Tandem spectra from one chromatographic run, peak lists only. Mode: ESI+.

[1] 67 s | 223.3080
1. 122.0847=15
2. 148.1152=11
3. 157.0751=12
4. 157.8969=13
5. 165.1296=33
6. 175.0560=15
7. 177.0218=11
8. 178.9613=18
9. 181.0567=86
10. 183.0753=8
11. 193.1610=9
12. 200.8968=9
13. 203.0502=31
14. 205.0658=100

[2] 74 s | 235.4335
1. 147.0473=25
2. 157.1074=50
3. 159.1079=100
4. 175.1082=73
5. 176.1156=27
6. 179.0594=24
7. 185.1249=37
8. 189.1147=79
9. 189.8993=32
10. 191.1178=74
11. 193.0248=23
12. 203.0798=73
13. 207.0620=45
14. 217.0740=26

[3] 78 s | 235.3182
1. 105.0806=20
2. 131.1320=21
3. 147.1207=27
4. 157.0580=28
5. 159.1168=91
6. 175.0488=35
7. 176.0670=32
8. 185.0620=55
9. 189.1112=100
10. 191.0947=79
11. 193.1133=21
12. 203.0731=45
13. 207.0904=51
14. 217.1203=23

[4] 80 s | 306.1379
1. 109.1451=3
2. 158.0532=2
3. 190.0580=14
4. 230.9038=2
5. 270.1728=18
6. 277.0039=3
7. 281.7340=2
8. 286.1953=44
9. 287.1618=15
10. 288.2043=100
11. 289.2073=8
12. 289.9281=2
13. 303.9024=2

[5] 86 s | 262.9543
1. 136.1034=10
2. 149.0893=4
3. 170.2103=3
4. 179.9806=5
5. 215.1752=4
6. 217.8933=4
7. 221.9391=4
8. 232.9620=6
9. 233.1859=8
10. 234.1569=6
11. 235.1103=7
12. 243.1808=7
13. 244.1741=100
14. 245.1538=25

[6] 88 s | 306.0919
1. 172.1812=2
2. 185.8818=4
3. 190.1071=10
4. 223.1095=4
5. 245.0513=4
6. 260.0518=5
7. 270.2074=21
8. 271.1569=2
9. 281.0844=2
10. 286.1494=40
11. 287.0820=6
12. 287.2598=3
13. 288.1972=100
14. 289.2094=9

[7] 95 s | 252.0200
1. 123.1598=13
2. 160.0975=15
3. 164.0735=68
4. 176.0400=12
5. 193.8658=11
6. 205.0480=23
7. 206.1007=100
8. 206.9778=25
9. 209.0705=41
10. 218.9978=21
11. 232.0956=44
12. 233.0738=75
13. 234.1089=16
14. 236.0802=26

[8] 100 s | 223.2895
1. 119.0638=32
2. 149.1781=25
3. 164.1155=16
4. 165.1094=18
5. 175.1738=20
6. 177.0164=23
7. 178.0301=14
8. 181.0522=100
9. 182.9868=14
10. 183.1670=16
11. 203.0939=86
12. 203.2102=14
13. 204.2107=20
14. 205.0547=97

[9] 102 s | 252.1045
1. 147.0562=11
2. 163.9496=17
3. 171.9598=11
4. 175.0718=12
5. 176.0857=11
6. 178.0896=35
7. 205.1176=21
8. 206.0574=100
9. 209.1580=21
10. 219.0598=20
11. 232.1341=96
12. 233.0947=46
13. 234.0096=20
14. 235.9823=13

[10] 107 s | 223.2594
1. 113.0534=7
2. 137.0799=15
3. 144.9907=11
4. 153.1758=12
5. 159.0840=10
6. 162.8349=9
7. 164.0400=11
8. 177.0202=7
9. 179.0596=9
10. 181.0746=43
11. 183.8044=7
12. 190.9676=8
13. 203.1863=28
14. 205.0228=100

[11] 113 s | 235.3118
1. 131.1349=31
2. 147.0998=24
3. 157.1023=51
4. 159.0708=100
5. 175.0965=90
6. 176.0900=50
7. 185.0730=40
8. 189.0269=90
9. 189.9718=21
10. 191.1128=79
11. 193.0918=44
12. 203.0452=76
13. 207.1380=26
14. 217.1151=54

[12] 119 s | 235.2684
1. 131.0780=24
2. 147.1319=41
3. 157.1126=37
4. 159.0679=100
5. 175.0555=66
6. 176.0930=32
7. 185.0663=59
8. 189.1294=98
9. 191.1236=75
10. 193.0558=29
11. 203.0450=47
12. 205.0709=24
13. 207.0646=26
14. 217.2067=32

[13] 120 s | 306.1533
1. 127.1186=2
2. 190.0486=21
3. 223.0555=2
4. 229.0843=2
5. 270.2389=10
6. 283.8356=3
7. 284.9733=2
8. 286.1805=25
9. 287.0977=10
10. 288.1907=100
11. 289.2238=13
12. 302.0811=3

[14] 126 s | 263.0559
1. 135.0774=5
2. 145.0469=5
3. 179.9507=5
4. 189.9815=6
5. 202.9928=8
6. 203.9815=10
7. 216.1198=6
8. 223.8969=5
9. 234.0657=10
10. 242.8806=5
11. 243.2337=5
12. 244.1717=100
13. 245.1579=39
14. 254.0437=4

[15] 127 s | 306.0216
1. 190.0955=14
2. 223.0858=5
3. 228.1154=3
4. 243.9534=3
5. 246.1023=3
6. 268.0793=3
7. 270.2263=12
8. 277.0247=3
9. 280.7760=15
10. 281.7814=6
11. 286.2144=32
12. 287.1454=13
13. 288.2057=100
14. 289.2134=6

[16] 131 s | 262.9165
1. 132.1346=4
2. 135.1759=8
3. 159.0826=8
4. 170.1164=5
5. 180.1817=8
6. 203.9326=4
7. 216.0074=4
8. 227.1217=8
9. 234.0338=3
10. 234.9869=12
11. 242.9337=4
12. 244.1580=100
13. 245.1481=16
14. 247.0843=4

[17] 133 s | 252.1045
1. 164.0620=43
2. 173.0599=9
3. 178.0957=29
4. 204.0272=11
5. 205.1049=21
6. 206.0780=100
7. 209.0693=12
8. 214.0945=7
9. 218.9827=20
10. 223.8857=8
11. 224.8164=7
12. 232.0815=93
13. 233.0238=32
14. 236.0069=14

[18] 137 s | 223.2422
1. 161.1152=4
2. 164.0001=4
3. 165.0259=22
4. 165.9906=4
5. 177.0225=10
6. 178.0844=4
7. 180.8255=5
8. 181.0911=33
9. 183.0816=11
10. 195.0342=14
11. 201.0560=5
12. 202.9996=18
13. 204.1322=11
14. 205.0672=100

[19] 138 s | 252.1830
1. 116.1092=11
2. 117.0676=17
3. 138.9937=15
4. 164.0458=26
5. 178.0547=15
6. 205.0151=24
7. 206.0621=100
8. 207.0097=17
9. 209.0565=20
10. 219.0505=15
11. 232.0992=85
12. 233.1716=44
13. 234.0251=24
14. 236.0631=32

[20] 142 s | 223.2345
1. 147.0593=7
2. 158.9279=8
3. 165.1141=7
4. 177.1053=8
5. 181.0547=65
6. 182.1152=7
7. 183.0645=7
8. 189.0561=6
9. 199.9593=5
10. 200.9586=5
11. 203.1093=33
12. 204.1026=41
13. 205.0611=100
14. 221.0840=8

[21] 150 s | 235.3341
1. 139.0328=31
2. 151.1192=19
3. 157.0689=33
4. 159.0821=100
5. 175.1273=65
6. 176.0672=22
7. 185.0827=56
8. 188.1497=22
9. 189.1458=77
10. 191.1371=72
11. 193.0656=18
12. 203.0004=35
13. 207.0450=20
14. 217.0627=37

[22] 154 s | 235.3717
1. 139.0587=17
2. 147.1367=32
3. 151.0491=21
4. 157.1851=29
5. 159.1346=100
6. 175.0961=64
7. 176.1395=15
8. 185.0787=51
9. 189.1422=66
10. 189.8979=18
11. 191.0675=70
12. 203.0743=29
13. 207.0153=38
14. 217.1347=19

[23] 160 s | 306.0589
1. 164.0930=4
2. 190.0757=18
3. 223.0094=5
4. 244.9968=11
5. 268.1489=3
6. 270.2341=24
7. 280.7983=5
8. 286.1438=36
9. 287.0622=15
10. 287.2185=4
11. 288.1810=100
12. 288.9743=9
13. 289.2596=7
14. 293.8036=3

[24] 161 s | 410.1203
1. 162.1017=30
2. 190.0468=45
3. 283.1243=100
4. 284.0692=14
5. 287.1398=8
6. 288.8004=14
7. 289.1339=10
8. 336.0131=7
9. 348.9698=6
10. 365.1729=8
11. 373.2445=8
12. 378.8407=7
13. 393.0423=7
14. 395.3044=8

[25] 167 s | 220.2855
1. 110.1153=3
2. 121.0064=7
3. 159.0222=4
4. 161.0553=62
5. 174.9913=3
6. 178.1310=7
7. 183.1779=2
8. 190.9901=2
9. 199.9919=7
10. 200.9912=6
11. 201.7849=5
12. 202.1129=100
13. 203.0620=3
14. 208.0219=4

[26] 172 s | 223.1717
1. 105.1409=7
2. 123.1405=10
3. 129.1155=6
4. 145.0533=5
5. 162.0169=16
6. 165.0755=20
7. 166.0221=5
8. 175.1653=6
9. 181.0408=100
10. 183.0626=5
11. 194.1775=4
12. 203.1227=57
13. 203.9588=10
14. 205.0577=58

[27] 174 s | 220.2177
1. 161.1520=38
2. 165.1749=6
3. 173.0083=13
4. 176.0548=12
5. 177.1428=11
6. 178.1125=8
7. 191.1470=10
8. 194.8967=7
9. 199.8365=7
10. 201.0747=24
11. 202.0849=100
12. 203.8344=10
13. 211.1935=6
14. 217.8691=5

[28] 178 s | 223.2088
1. 119.0130=13
2. 122.0048=9
3. 147.0600=10
4. 163.1030=13
5. 164.0937=21
6. 165.0329=15
7. 177.0000=16
8. 177.9872=14
9. 181.1099=96
10. 191.0219=9
11. 201.9594=10
12. 202.9629=12
13. 203.2170=49
14. 205.0180=100

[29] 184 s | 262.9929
1. 114.0640=8
2. 149.1049=8
3. 157.9446=14
4. 169.9747=9
5. 175.9816=8
6. 203.9102=10
7. 212.1156=8
8. 216.8656=8
9. 220.1037=8
10. 234.8376=12
11. 235.0033=9
12. 243.1136=26
13. 244.2394=100
14. 245.1399=40

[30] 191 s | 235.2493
1. 119.1106=26
2. 131.0614=21
3. 147.1183=22
4. 157.0816=29
5. 159.1401=100
6. 161.1533=34
7. 175.1522=73
8. 185.0873=27
9. 189.0977=65
10. 191.1426=47
11. 193.1470=31
12. 203.0612=38
13. 207.0635=31
14. 216.0984=22

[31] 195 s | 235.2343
1. 147.1467=52
2. 157.0861=52
3. 159.0724=100
4. 161.1537=28
5. 175.0876=58
6. 176.0659=45
7. 185.0747=38
8. 189.1052=82
9. 189.9252=40
10. 191.1011=81
11. 203.1003=73
12. 207.1184=31
13. 217.0460=40
14. 218.9788=20

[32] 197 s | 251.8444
1. 116.1173=10
2. 164.0603=10
3. 173.0752=20
4. 178.0903=14
5. 205.0846=10
6. 206.0802=73
7. 209.0051=22
8. 215.0738=49
9. 220.2227=10
10. 223.1063=9
11. 232.0287=35
12. 233.0525=100
13. 234.0530=15
14. 235.9602=21

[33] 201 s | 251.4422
1. 139.0391=14
2. 175.0957=11
3. 177.0053=18
4. 178.0424=17
5. 206.1382=19
6. 208.0411=22
7. 209.1872=12
8. 215.0253=17
9. 219.0970=13
10. 224.0290=16
11. 232.1256=65
12. 233.1296=100
13. 234.0878=22
14. 236.0009=38

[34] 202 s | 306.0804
1. 190.0990=18
2. 190.9189=8
3. 205.0980=3
4. 223.1268=5
5. 241.9594=3
6. 245.0644=20
7. 248.9905=3
8. 260.9302=4
9. 270.2225=14
10. 286.1483=47
11. 287.1939=14
12. 288.1738=100
13. 289.1235=9
14. 289.2935=5

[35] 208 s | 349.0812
1. 236.0337=100
2. 246.0249=52
3. 257.1551=27
4. 257.7249=28
5. 301.1399=29
6. 305.2982=34
7. 313.9195=32
8. 320.0158=34
9. 326.1880=28
10. 329.9155=31
11. 330.2066=43
12. 332.1581=82
13. 336.0026=30
14. 337.7411=30

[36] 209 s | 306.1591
1. 171.9815=5
2. 190.0279=23
3. 223.0429=8
4. 236.0004=10
5. 243.0401=6
6. 244.9935=13
7. 246.0796=6
8. 260.9814=6
9. 270.2139=17
10. 282.7303=6
11. 286.2117=55
12. 287.1092=16
13. 288.1751=100
14. 289.1301=11

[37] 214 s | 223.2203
1. 133.0531=10
2. 138.0532=11
3. 149.0220=12
4. 163.0413=23
5. 165.0227=29
6. 178.9501=10
7. 181.0847=67
8. 183.1416=25
9. 183.9207=12
10. 202.9811=22
11. 203.1894=17
12. 203.8655=13
13. 204.0942=10
14. 205.0602=100

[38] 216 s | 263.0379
1. 157.9083=7
2. 161.0606=7
3. 164.0551=5
4. 175.9162=5
5. 194.2302=10
6. 201.1148=7
7. 217.9121=8
8. 232.9743=5
9. 233.9345=8
10. 235.0023=16
11. 243.1259=15
12. 244.1838=100
13. 244.7816=9
14. 245.1490=31

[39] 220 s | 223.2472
1. 147.0880=13
2. 161.0396=12
3. 165.0683=18
4. 177.0778=43
5. 179.0413=17
6. 181.0557=56
7. 183.0838=21
8. 187.0530=13
9. 193.0340=12
10. 195.1153=13
11. 203.0515=35
12. 203.9183=24
13. 204.2298=15
14. 205.0786=100

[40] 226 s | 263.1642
1. 123.0411=8
2. 160.1160=7
3. 180.0771=6
4. 217.0127=7
5. 218.0527=16
6. 233.1502=7
7. 243.0517=16
8. 243.7333=7
9. 244.1189=100
10. 244.3013=10
11. 245.1535=43
12. 247.0936=8
13. 251.7488=7
14. 260.7266=6

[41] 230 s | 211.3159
1. 109.1467=32
2. 127.0454=34
3. 138.1163=94
4. 141.0846=22
5. 150.0630=65
6. 151.1466=27
7. 152.9427=24
8. 155.0185=55
9. 163.0844=24
10. 166.0211=27
11. 167.1899=41
12. 180.9328=47
13. 183.1440=67
14. 193.0658=100

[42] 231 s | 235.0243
1. 131.0473=40
2. 147.0605=39
3. 157.0659=82
4. 159.0780=81
5. 175.0713=94
6. 176.1041=40
7. 185.0586=57
8. 189.0798=100
9. 189.9496=66
10. 191.1118=96
11. 203.0343=100
12. 207.1337=54
13. 216.1146=55
14. 217.1414=52

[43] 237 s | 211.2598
1. 115.1467=21
2. 137.0535=10
3. 151.0843=8
4. 161.1154=15
5. 163.1325=33
6. 167.0089=23
7. 181.0216=10
8. 183.1029=38
9. 191.0659=100
10. 191.9592=19
11. 193.0158=14
12. 193.1757=8
13. 193.9514=17
14. 198.0220=9

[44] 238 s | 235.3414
1. 131.1048=28
2. 157.1125=31
3. 159.1080=100
4. 175.0926=52
5. 176.1169=36
6. 185.0529=32
7. 189.0601=61
8. 191.0944=78
9. 193.1091=21
10. 203.0924=50
11. 205.0621=19
12. 207.0714=38
13. 216.1192=19
14. 217.0594=43

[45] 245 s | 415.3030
1. 133.0895=100
2. 177.0585=54
3. 220.0512=33
4. 221.0371=30
5. 279.0106=32
6. 301.1793=30
7. 355.9906=29
8. 372.0542=37
9. 389.1216=30
10. 395.9341=46
11. 396.1140=28
12. 397.2477=60
13. 399.2000=34
14. 403.0761=28

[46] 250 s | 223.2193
1. 119.1524=9
2. 147.1228=11
3. 165.9277=6
4. 177.0116=7
5. 178.0146=11
6. 179.9625=20
7. 181.0723=59
8. 182.9562=20
9. 185.0215=6
10. 193.0846=11
11. 201.2094=9
12. 203.0955=24
13. 203.9823=10
14. 205.0945=100

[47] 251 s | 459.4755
1. 133.0688=80
2. 177.0594=100
3. 219.0252=9
4. 221.0559=26
5. 265.0490=17
6. 283.1208=12
7. 327.1221=11
8. 353.1158=24
9. 371.2132=37
10. 386.8903=11
11. 397.1404=11
12. 415.2097=52
13. 441.1235=21
14. 441.4791=13

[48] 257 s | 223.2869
1. 105.0218=12
2. 117.0114=14
3. 159.0533=10
4. 165.0165=23
5. 177.0733=32
6. 178.0906=12
7. 180.9854=38
8. 183.0283=22
9. 187.0844=11
10. 202.9650=13
11. 203.1772=11
12. 204.0615=29
13. 205.0556=100
14. 205.2364=29

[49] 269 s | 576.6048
1. 183.1422=18
2. 211.0731=42
3. 223.1346=9
4. 251.0924=50
5. 252.1012=9
6. 324.1027=6
7. 326.1789=72
8. 327.1440=9
9. 392.1179=4
10. 433.2897=7
11. 439.2637=11
12. 461.2305=100
13. 462.2642=18
14. 558.2394=5

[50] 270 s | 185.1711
1. 123.1467=42
2. 142.0490=6
3. 142.9830=27
4. 143.9280=88
5. 154.9383=33
6. 159.8494=42
7. 160.9985=100
8. 161.9641=51
9. 163.1157=64
10. 163.8960=29
11. 165.9905=49
12. 166.8351=41
13. 168.0498=30

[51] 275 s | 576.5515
1. 183.1462=18
2. 211.1167=43
3. 212.1038=6
4. 223.1036=11
5. 251.1463=48
6. 252.0744=6
7. 326.1703=76
8. 327.1745=14
9. 433.3140=9
10. 439.2469=12
11. 461.2392=100
12. 462.2220=26
13. 513.8998=7
14. 558.1488=7

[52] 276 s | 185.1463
1. 141.9857=29
2. 142.8785=43
3. 143.9800=27
4. 147.0663=30
5. 157.1567=18
6. 159.8757=94
7. 166.0771=58
8. 171.9890=57
9. 176.8763=100

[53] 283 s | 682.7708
1. 455.1964=7
2. 577.2081=4
3. 578.2557=5
4. 617.8317=5
5. 618.0758=4
6. 618.8733=6
7. 634.9107=5
8. 662.9164=8
9. 663.6231=5
10. 664.3703=5
11. 665.2606=100
12. 666.2596=30
13. 667.3310=11
14. 668.8532=4

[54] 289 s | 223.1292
1. 122.0316=19
2. 123.1284=11
3. 137.9906=13
4. 165.1718=29
5. 177.0702=11
6. 178.0502=15
7. 181.0962=100
8. 186.8968=13
9. 190.7728=13
10. 192.9848=13
11. 202.0209=17
12. 203.0818=29
13. 205.0320=65
14. 206.9899=11

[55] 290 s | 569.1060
1. 197.0522=3
2. 213.1161=15
3. 228.1704=6
4. 230.0958=100
5. 231.1062=8
6. 329.1953=17
7. 330.1747=4
8. 455.3216=4
9. 502.7416=3
10. 504.9518=3
11. 534.1581=4
12. 548.1228=4
13. 551.1632=3
14. 552.0388=4

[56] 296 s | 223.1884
1. 110.1469=17
2. 122.0148=21
3. 137.1001=19
4. 149.1742=36
5. 162.0784=39
6. 165.0693=15
7. 175.0575=30
8. 177.0843=18
9. 179.0579=25
10. 180.9967=34
11. 193.1154=13
12. 203.0921=41
13. 205.0765=100
14. 205.9282=18

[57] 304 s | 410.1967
1. 162.1453=2
2. 190.0525=2
3. 247.9711=3
4. 249.0103=2
5. 283.2280=4
6. 367.2614=3
7. 382.2677=2
8. 391.2586=2
9. 392.3244=5
10. 393.2076=29
11. 394.2245=10
12. 395.2632=100
13. 396.2341=25
14. 408.2559=3

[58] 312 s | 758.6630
1. 344.1458=33
2. 345.1540=5
3. 471.2287=2
4. 588.2219=100
5. 589.2072=27
6. 590.2526=2
7. 642.1985=2
8. 740.2757=3

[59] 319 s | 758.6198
1. 227.0695=5
2. 344.1622=41
3. 345.1178=8
4. 415.1457=3
5. 588.2096=100
6. 589.1693=26
7. 641.3589=4
8. 642.2065=3
9. 693.8080=5
10. 708.3903=3
11. 710.9752=4
12. 738.7213=3
13. 739.9306=3
14. 740.3007=5

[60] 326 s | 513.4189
1. 199.0977=9
2. 245.0796=100
3. 246.1100=14
4. 355.1563=10
5. 356.0443=9
6. 373.1362=37
7. 374.1354=12
8. 414.1673=34
9. 414.6683=18
10. 415.3262=3
11. 451.0527=2
12. 455.1248=2
13. 486.1993=8
14. 494.1359=3

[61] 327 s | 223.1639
1. 122.0930=28
2. 134.0218=10
3. 137.0503=17
4. 151.0531=13
5. 159.0220=14
6. 173.9032=11
7. 178.0727=38
8. 181.1068=100
9. 182.0843=9
10. 183.0759=20
11. 193.0488=18
12. 197.8969=30
13. 204.1940=12
14. 205.0120=69

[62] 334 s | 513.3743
1. 245.0712=100
2. 246.0871=9
3. 344.1165=13
4. 355.0846=8
5. 356.0810=9
6. 373.1443=38
7. 414.1901=28
8. 451.0502=9
9. 494.0377=9
10. 494.2489=8
11. 495.0279=10
12. 496.2221=10
13. 497.1437=8
14. 511.1710=22

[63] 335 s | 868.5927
1. 378.3098=13
2. 379.2693=7
3. 396.3188=14
4. 398.3474=13
5. 412.3029=10
6. 414.3228=21
7. 704.3774=9
8. 720.3891=17
9. 722.3953=100
10. 723.4516=42
11. 724.4111=13
12. 850.4493=43
13. 851.4876=24
14. 866.4253=46

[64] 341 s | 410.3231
1. 392.2996=3
2. 393.3032=12
3. 394.3293=6
4. 395.2482=100
5. 396.2408=27

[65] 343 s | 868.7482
1. 398.3139=8
2. 412.3033=10
3. 560.3558=14
4. 561.3873=7
5. 706.4546=55
6. 707.4157=30
7. 708.4477=9
8. 720.3833=27
9. 721.4320=19
10. 722.3885=28
11. 723.3971=8
12. 724.4557=7
13. 850.4765=10
14. 866.4551=100

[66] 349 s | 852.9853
1. 380.3739=4
2. 398.3183=28
3. 399.3954=7
4. 560.4047=4
5. 561.3848=2
6. 706.4532=100
7. 707.3983=51
8. 708.3864=13

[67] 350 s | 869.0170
1. 380.2695=6
2. 383.2138=2
3. 398.3474=63
4. 399.3246=11
5. 560.3223=6
6. 561.2437=4
7. 706.3935=81
8. 707.3876=35
9. 707.5743=3
10. 708.3676=16
11. 722.4311=100
12. 723.4068=44
13. 724.3864=7
14. 866.4855=20

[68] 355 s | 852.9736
1. 380.2952=3
2. 398.3318=26
3. 399.3488=8
4. 560.3390=3
5. 706.4337=100
6. 707.3939=50
7. 708.3817=10

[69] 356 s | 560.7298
1. 352.2648=3
2. 366.2473=4
3. 367.3934=3
4. 368.4299=2
5. 380.3234=20
6. 381.3223=11
7. 382.2747=4
8. 384.3078=2
9. 398.3193=100
10. 399.3587=32
11. 440.2605=3
12. 523.9963=2
13. 541.5580=2
14. 543.1267=2

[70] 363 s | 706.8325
1. 366.3145=4
2. 380.4133=9
3. 398.3248=55
4. 399.3068=21
5. 426.3239=2
6. 552.3844=2
7. 559.2960=4
8. 560.3381=100
9. 561.3215=37
10. 562.2914=5
11. 562.4725=2
12. 688.3470=13
13. 689.3054=4
14. 704.3081=3

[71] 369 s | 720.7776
1. 380.3527=3
2. 398.3441=26
3. 399.2769=5
4. 560.3582=100
5. 561.3167=36
6. 562.3215=8
7. 574.3646=4
8. 656.9241=3
9. 657.2720=3
10. 657.7878=2
11. 659.1849=3
12. 684.0574=3
13. 688.2538=2
14. 718.3488=5

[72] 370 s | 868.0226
1. 398.3466=34
2. 399.3242=15
3. 412.3528=8
4. 560.3371=8
5. 561.4109=4
6. 706.4061=100
7. 707.4036=37
8. 720.4218=24
9. 721.4588=15
10. 722.4255=80
11. 723.4095=25
12. 864.5441=21
13. 865.4930=11
14. 866.4670=69

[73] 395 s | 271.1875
1. 121.0348=6
2. 123.0246=4
3. 125.0316=15
4. 135.0521=15
5. 137.0514=4
6. 150.0423=4
7. 151.0609=100
8. 153.1030=5
9. 179.0720=10
10. 181.0228=10
11. 194.9588=5
12. 210.9832=8
13. 251.1330=8
14. 252.0537=5

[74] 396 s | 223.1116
1. 145.0640=25
2. 149.1135=37
3. 157.0218=21
4. 161.1587=23
5. 162.9563=29
6. 165.0403=53
7. 178.0001=37
8. 181.0222=41
9. 181.1904=28
10. 203.0569=67
11. 204.0504=25
12. 205.0862=100
13. 210.9906=20
14. 217.7495=21

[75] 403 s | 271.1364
1. 125.1614=24
2. 135.1665=12
3. 151.0390=100
4. 179.0155=13
5. 181.1190=21
6. 222.9769=15
7. 224.0359=22
8. 225.0380=12
9. 229.0230=24
10. 235.0871=17
11. 238.9216=14
12. 251.0626=79
13. 252.1080=41
14. 253.0859=17

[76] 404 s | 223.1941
1. 105.0033=6
2. 109.0913=8
3. 119.1015=9
4. 122.0573=12
5. 123.0914=11
6. 133.1396=9
7. 147.0619=6
8. 149.0249=5
9. 161.1127=13
10. 165.0526=23
11. 178.1524=12
12. 181.0783=21
13. 203.1532=100
14. 205.0388=48

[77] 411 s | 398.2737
1. 150.0905=10
2. 157.0444=13
3. 253.1928=13
4. 277.1166=8
5. 327.2672=11
6. 342.2989=100
7. 343.3427=14
8. 379.2119=29
9. 381.2526=14
10. 382.2753=12
11. 383.2817=10
12. 384.2710=9
13. 394.3493=14
14. 396.2834=57

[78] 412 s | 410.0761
1. 150.0912=75
2. 190.0731=16
3. 211.0156=15
4. 227.1256=24
5. 283.1450=32
6. 285.1525=17
7. 311.1583=31
8. 322.2161=37
9. 378.2158=91
10. 379.2647=16
11. 391.2595=62
12. 392.2638=100
13. 393.2021=80
14. 395.2495=70

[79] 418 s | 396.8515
1. 132.9650=22
2. 159.1440=17
3. 185.0988=32
4. 253.1735=20
5. 324.3286=17
6. 327.2864=23
7. 338.2198=18
8. 342.3438=55
9. 353.2476=27
10. 354.2955=30
11. 366.2825=20
12. 377.1707=17
13. 380.1885=61
14. 381.2390=100

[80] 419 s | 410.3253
1. 190.0477=29
2. 227.1578=22
3. 265.1580=18
4. 267.1361=21
5. 283.1967=47
6. 289.1099=20
7. 291.1166=17
8. 311.1505=18
9. 381.2806=17
10. 390.2279=27
11. 391.2379=100
12. 392.2431=51
13. 393.2532=71
14. 395.2116=36

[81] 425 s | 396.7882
1. 218.0667=14
2. 237.0192=21
3. 253.2328=24
4. 283.0819=17
5. 325.3539=15
6. 335.1635=14
7. 342.3508=35
8. 350.1453=15
9. 377.2570=70
10. 378.1950=26
11. 379.2824=30
12. 380.2303=100
13. 380.4078=24
14. 381.2629=40

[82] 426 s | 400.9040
1. 255.2151=32
2. 281.0872=41
3. 285.1107=28
4. 299.9985=29
5. 308.1754=27
6. 313.1186=26
7. 338.1092=37
8. 339.1585=31
9. 356.0240=33
10. 363.2015=45
11. 381.2246=100
12. 382.3347=51
13. 383.3126=38
14. 384.2287=31

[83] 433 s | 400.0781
1. 161.0902=11
2. 253.1980=13
3. 279.1274=9
4. 300.0851=21
5. 345.2151=8
6. 351.2050=10
7. 363.1683=17
8. 370.0782=10
9. 380.2893=20
10. 381.2194=46
11. 382.1809=23
12. 383.0874=10
13. 384.1563=10
14. 398.3257=100

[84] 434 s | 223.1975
1. 122.0581=37
2. 135.0771=28
3. 147.0847=36
4. 153.1466=21
5. 165.0989=36
6. 175.0307=30
7. 176.9485=34
8. 177.8657=17
9. 181.0558=27
10. 183.0684=24
11. 188.1500=16
12. 193.1156=18
13. 203.1006=34
14. 205.0555=100

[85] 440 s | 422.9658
1. 255.1444=20
2. 265.1193=25
3. 279.1358=25
4. 281.1023=41
5. 283.1720=35
6. 293.1574=20
7. 307.1112=45
8. 363.1838=20
9. 391.2042=28
10. 393.2529=32
11. 395.2829=21
12. 403.2521=100
13. 404.2166=25
14. 405.2442=84

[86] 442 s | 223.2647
1. 117.1006=35
2. 122.1068=13
3. 147.1626=12
4. 159.0520=11
5. 165.0241=20
6. 179.2239=12
7. 181.0438=100
8. 189.9281=12
9. 192.8032=12
10. 193.9282=16
11. 198.9238=12
12. 203.1892=14
13. 205.0667=88
14. 205.9914=13

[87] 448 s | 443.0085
1. 377.2908=5
2. 389.2543=6
3. 393.2465=6
4. 395.2594=24
5. 396.3025=5
6. 405.2474=5
7. 407.2579=20
8. 408.1999=6
9. 413.2271=17
10. 414.2798=5
11. 423.2682=16
12. 424.3123=8
13. 425.2617=100
14. 426.2658=19

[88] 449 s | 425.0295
1. 265.1185=9
2. 267.1736=9
3. 269.1630=60
4. 270.1838=13
5. 285.1456=8
6. 377.2558=14
7. 387.2623=9
8. 389.2713=20
9. 393.1939=18
10. 395.2585=43
11. 396.2452=13
12. 405.2449=25
13. 407.2440=100
14. 408.2480=57

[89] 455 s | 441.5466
1. 237.0971=13
2. 239.0985=24
3. 265.1059=29
4. 283.1316=35
5. 313.2143=18
6. 375.2294=13
7. 392.1978=24
8. 393.2441=20
9. 404.2668=13
10. 405.2201=25
11. 422.2157=16
12. 423.2779=100
13. 424.2923=34
14. 425.2994=26

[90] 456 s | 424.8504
1. 187.1018=26
2. 243.1489=25
3. 253.1956=17
4. 265.1179=18
5. 267.0679=19
6. 279.1183=20
7. 281.1231=43
8. 283.1218=66
9. 325.2327=23
10. 335.1329=23
11. 393.2116=97
12. 405.2308=100
13. 406.2092=31
14. 407.2783=56

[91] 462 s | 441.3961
1. 265.1531=12
2. 281.1573=10
3. 283.1755=11
4. 325.1680=10
5. 341.2067=10
6. 393.2551=17
7. 395.2901=27
8. 405.2099=23
9. 406.2124=12
10. 411.2820=12
11. 422.2690=28
12. 423.2115=100
13. 424.2729=32
14. 425.1833=11

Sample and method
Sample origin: Fungi
Acquired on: amaZon X
Preparation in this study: Crude extracts of fungal strains in pure culture analysed by UPLC-ESI-MS/MS on an amaZon X ion trap.
Sample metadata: setting: root endosphere isolate; material: crude extract of pure fungal culture; method: UPLC-ESI-MS/MS, amaZon X
Data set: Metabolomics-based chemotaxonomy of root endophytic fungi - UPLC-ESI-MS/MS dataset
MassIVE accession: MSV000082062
